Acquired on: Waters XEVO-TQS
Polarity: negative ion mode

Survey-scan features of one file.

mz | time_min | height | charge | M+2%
196.508 | 5.20 | 1.9e7 | - | -
196.380 | 5.20 | 1.5e7 | - | -
218.333 | 5.20 | 1.4e7 | - | -
348.712 | 5.20 | 1.3e7 | - | -
196.316 | 5.20 | 1.2e7 | - | -
229.022 | 5.20 | 1.1e7 | - | -
228.446 | 5.20 | 1.1e7 | - | -
362.601 | 5.20 | 9.2e6 | - | -
362.473 | 5.20 | 8.7e6 | - | -
183.771 | 5.20 | 8.3e6 | - | -
362.665 | 5.20 | 7.2e6 | - | -
324.902 | 5.20 | 7.2e6 | - | -
538.615 | 5.20 | 6.0e6 | - | -
488.307 | 5.20 | 5.7e6 | - | -
488.819 | 5.20 | 5.6e6 | - | -
362.409 | 5.20 | 5.3e6 | - | -
447.344 | 5.20 | 4.4e6 | - | -
587.003 | 5.20 | 4.2e6 | - | -
196.700 | 5.23 | 2.4e7 | - | -
446.256 | 5.23 | 2.4e7 | - | -
218.397 | 5.23 | 2.3e7 | - | -
196.956 | 5.23 | 2.2e7 | - | -
196.636 | 5.23 | 2.2e7 | - | -
586.043 | 5.23 | 2.0e7 | - | -
197.020 | 5.23 | 2.0e7 | - | -
219.166 | 5.23 | 1.9e7 | - | -
584.507 | 5.23 | 1.9e7 | - | -
585.595 | 5.23 | 1.9e7 | - | -
447.088 | 5.23 | 1.8e7 | - | -
196.444 | 5.23 | 1.8e7 | - | -
446.192 | 5.23 | 1.7e7 | - | -
197.084 | 5.23 | 1.7e7 | - | -
585.659 | 5.23 | 1.7e7 | - | -
262.497 | 5.23 | 1.6e7 | - | -
360.617 | 5.23 | 1.5e7 | - | -
360.489 | 5.23 | 1.4e7 | - | -
197.148 | 5.23 | 1.2e7 | - | -
238.943 | 5.23 | 1.2e7 | - | -
219.230 | 5.23 | 1.2e7 | - | -
586.427 | 5.23 | 1.1e7 | - | -
